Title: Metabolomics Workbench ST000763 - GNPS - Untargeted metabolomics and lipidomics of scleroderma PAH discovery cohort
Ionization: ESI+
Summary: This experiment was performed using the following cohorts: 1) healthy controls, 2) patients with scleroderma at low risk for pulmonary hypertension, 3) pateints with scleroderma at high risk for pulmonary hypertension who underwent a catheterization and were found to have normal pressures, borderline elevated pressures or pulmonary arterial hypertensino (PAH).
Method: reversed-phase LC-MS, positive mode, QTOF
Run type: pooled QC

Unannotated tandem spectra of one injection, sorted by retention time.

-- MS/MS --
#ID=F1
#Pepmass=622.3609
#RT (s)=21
(112.8953, 59%)
(114.8924, 34%)
(136.9410, 17%)
(244.7869, 13%)
(246.7828, 7%)
(252.8564, 9%)
(260.7594, 7%)
(262.7553, 11%)
(268.8311, 42%)
(270.8285, 41%)
(276.9021, 17%)
(278.8972, 12%)
(286.8003, 10%)
(292.8752, 54%)
(294.8746, 41%)
(302.7457, 7%)
(318.7149, 11%)
(322.7091, 8%)
(324.7120, 7%)
(334.6934, 9%)
(336.6882, 7%)
(338.6860, 12%)
(344.7609, 9%)
(426.7601, 29%)
(442.7346, 32%)
(448.8120, 7%)
(450.8008, 9%)
(466.5703, 8%)
(466.7566, 14%)
(472.5765, 9%)
(482.7336, 9%)
(514.5655, 15%)
(524.7393, 100%)
(524.9140, 9%)
(540.7123, 16%)
(540.8748, 7%)

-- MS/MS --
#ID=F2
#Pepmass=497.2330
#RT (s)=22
(136.9402, 12%)
(218.9428, 8%)
(234.9171, 5%)
(235.0112, 1%)
(300.9457, 5%)
(307.0111, 1%)
(316.9201, 14%)
(317.0977, 1%)
(332.8922, 3%)
(333.0743, 1%)
(398.9214, 5%)
(414.9061, 1%)
(437.0010, 3%)
(495.6576, 1%)
(497.2340, 100%)

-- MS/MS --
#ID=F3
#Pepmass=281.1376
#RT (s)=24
(69.0350, 15%)
(83.0865, 3%)
(85.0290, 3%)
(91.0552, 6%)
(105.0712, 3%)
(107.0859, 29%)
(111.0446, 4%)
(119.0872, 5%)
(129.0546, 8%)
(133.0659, 4%)
(135.0424, 3%)
(135.0801, 94%)
(147.0656, 14%)
(181.0718, 3%)
(193.0743, 6%)
(263.1277, 19%)
(281.1367, 100%)

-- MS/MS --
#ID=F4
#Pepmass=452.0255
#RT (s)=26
(332.0591, 9%)
(354.0499, 36%)
(370.0240, 100%)
(452.0267, 45%)

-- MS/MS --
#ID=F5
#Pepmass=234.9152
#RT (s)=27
(136.9402, 100%)
(179.1070, 3%)

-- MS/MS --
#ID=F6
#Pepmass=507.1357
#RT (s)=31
(409.1612, 5%)
(425.1359, 100%)
(507.1382, 10%)

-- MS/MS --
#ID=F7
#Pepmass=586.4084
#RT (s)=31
(200.2370, 100%)
(299.1384, 77%)
(300.1422, 80%)
(371.2304, 3%)

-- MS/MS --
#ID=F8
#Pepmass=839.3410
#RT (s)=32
(425.1349, 48%)
(453.1653, 100%)
(839.3353, 11%)

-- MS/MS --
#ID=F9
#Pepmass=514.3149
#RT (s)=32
(83.0872, 2%)
(100.1135, 18%)
(119.0860, 8%)
(135.0802, 2%)
(207.0645, 1%)
(281.1388, 2%)
(303.1227, 2%)
(321.1316, 1%)
(415.2104, 17%)
(454.1645, 1%)
(514.3163, 100%)

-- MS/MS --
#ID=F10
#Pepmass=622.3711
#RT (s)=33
(208.1358, 2%)
(208.1771, 4%)
(219.1753, 52%)
(267.1258, 2%)
(337.1071, 2%)
(387.1787, 17%)
(404.2093, 8%)
(409.1541, 2%)
(415.2141, 3%)
(426.1409, 2%)
(437.1963, 10%)
(453.1628, 5%)
(620.4125, 2%)
(622.3778, 100%)

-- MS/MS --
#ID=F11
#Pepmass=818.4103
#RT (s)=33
(119.0861, 11%)
(135.0808, 3%)
(281.1388, 7%)
(387.1817, 31%)
(404.2071, 18%)
(415.2119, 100%)
(432.2385, 48%)
(818.4099, 23%)

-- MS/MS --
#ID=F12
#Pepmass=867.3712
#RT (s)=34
(453.1672, 100%)
(454.8845, 15%)
(867.3696, 13%)

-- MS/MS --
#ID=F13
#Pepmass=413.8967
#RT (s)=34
(88.1117, 100%)
(100.1171, 4%)
(119.0840, 63%)
(120.0859, 8%)
(133.0586, 4%)
(133.0830, 4%)
(263.1209, 56%)
(361.2734, 22%)
(397.2078, 15%)
(397.2922, 57%)

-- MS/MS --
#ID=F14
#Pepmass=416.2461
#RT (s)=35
(119.0859, 100%)
(120.0893, 64%)
(135.0805, 9%)
(136.0838, 5%)

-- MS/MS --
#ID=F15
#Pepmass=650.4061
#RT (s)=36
(86.0980, 2%)
(119.0864, 7%)
(219.1741, 47%)
(235.1789, 40%)
(236.1373, 5%)
(236.1826, 22%)
(281.1369, 4%)
(387.1772, 3%)
(415.2099, 35%)
(416.2132, 2%)
(432.2366, 12%)
(437.1945, 6%)
(453.1717, 3%)
(454.1629, 5%)
(454.1786, 3%)
(650.3993, 100%)

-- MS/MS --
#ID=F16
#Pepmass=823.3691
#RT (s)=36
(409.1605, 23%)
(437.1924, 100%)
(453.1667, 4%)
(823.3658, 34%)

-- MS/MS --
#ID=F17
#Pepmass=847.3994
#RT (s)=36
(119.0857, 16%)
(120.0891, 6%)
(135.0805, 6%)
(281.1384, 13%)
(282.1419, 6%)
(295.1179, 4%)
(397.2004, 3%)
(415.2097, 100%)
(416.2141, 93%)
(432.2361, 45%)
(433.2406, 46%)

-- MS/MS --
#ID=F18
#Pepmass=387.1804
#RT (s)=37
(93.0704, 2%)
(105.0710, 65%)
(119.0507, 2%)
(121.0650, 13%)
(129.0561, 3%)
(147.0653, 3%)
(175.0154, 16%)
(219.1387, 2%)
(231.0778, 3%)
(267.1232, 5%)
(275.0679, 4%)
(331.1310, 42%)
(369.1705, 3%)
(387.1851, 100%)

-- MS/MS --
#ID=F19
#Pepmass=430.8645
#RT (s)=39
(119.0839, 8%)
(120.0927, 4%)
(129.0573, 3%)
(133.0649, 100%)
(151.0738, 4%)
(271.2035, 3%)
(279.1211, 20%)
(280.1278, 4%)
(281.1406, 4%)
(297.1334, 84%)
(367.2954, 6%)
(377.2827, 6%)
(395.2928, 24%)
(396.1811, 4%)
(413.1962, 7%)
(413.3048, 10%)
(414.2016, 17%)
(415.2097, 13%)

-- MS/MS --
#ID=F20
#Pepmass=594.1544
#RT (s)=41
(84.0824, 5%)
(97.0779, 18%)
(102.1296, 13%)
(178.1194, 7%)
(180.1014, 7%)
(180.1168, 21%)
(180.1478, 36%)
(193.0497, 6%)
(281.1352, 6%)
(415.2096, 31%)
(432.2358, 3%)
(439.1983, 4%)
(474.1175, 5%)
(498.2939, 7%)
(559.3587, 5%)
(559.3904, 3%)
(577.1364, 100%)
(577.3735, 14%)

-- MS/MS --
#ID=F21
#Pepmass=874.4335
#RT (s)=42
(119.0863, 14%)
(281.1369, 4%)
(415.2109, 76%)
(432.2383, 29%)
(443.2050, 100%)
(458.1755, 3%)
(459.1695, 5%)
(460.2287, 42%)
(460.2643, 91%)
(874.4368, 43%)

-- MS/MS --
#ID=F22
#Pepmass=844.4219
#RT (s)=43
(119.0858, 10%)
(263.1268, 8%)
(279.1233, 13%)
(281.1376, 7%)
(395.1833, 6%)
(413.1972, 35%)
(415.2119, 100%)
(430.2247, 28%)
(432.2386, 40%)
(453.1688, 4%)
(454.1710, 5%)
(844.4256, 31%)

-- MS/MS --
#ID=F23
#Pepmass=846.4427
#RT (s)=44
(119.0862, 11%)
(135.0811, 5%)
(281.1392, 12%)
(295.1187, 4%)
(397.2019, 4%)
(415.2109, 100%)
(432.2373, 34%)
(846.4401, 12%)

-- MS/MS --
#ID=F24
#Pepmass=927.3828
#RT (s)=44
(453.1591, 20%)
(513.1791, 100%)
(867.3627, 47%)
(927.3810, 60%)

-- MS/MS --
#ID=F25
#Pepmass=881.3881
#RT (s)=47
(453.1637, 20%)
(467.1818, 100%)
(881.3848, 20%)

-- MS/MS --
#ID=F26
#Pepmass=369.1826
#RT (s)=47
(83.0507, 11%)
(175.0172, 7%)
(227.0487, 5%)
(257.0595, 13%)
(313.1200, 100%)
(351.2933, 3%)
(352.2800, 3%)
(369.1848, 62%)

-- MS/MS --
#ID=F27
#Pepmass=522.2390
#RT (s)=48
(260.9926, 5%)
(337.0247, 10%)
(393.0852, 38%)
(437.1947, 5%)
(449.1505, 100%)
(505.2143, 8%)
(522.2369, 17%)

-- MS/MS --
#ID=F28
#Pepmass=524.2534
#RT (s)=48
(331.1307, 12%)
(377.0915, 6%)
(387.1932, 8%)
(395.1021, 18%)
(433.1541, 8%)
(451.1643, 100%)
(507.2250, 7%)
(524.2529, 16%)

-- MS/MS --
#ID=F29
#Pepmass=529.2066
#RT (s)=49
(409.1751, 11%)
(457.1863, 2%)
(473.1454, 59%)
(511.1994, 2%)
(529.2075, 100%)

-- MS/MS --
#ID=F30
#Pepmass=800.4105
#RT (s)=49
(119.0858, 10%)
(281.1381, 7%)
(313.1204, 12%)
(369.1815, 60%)
(386.2074, 30%)
(415.2108, 100%)
(432.2371, 26%)
(800.4116, 29%)
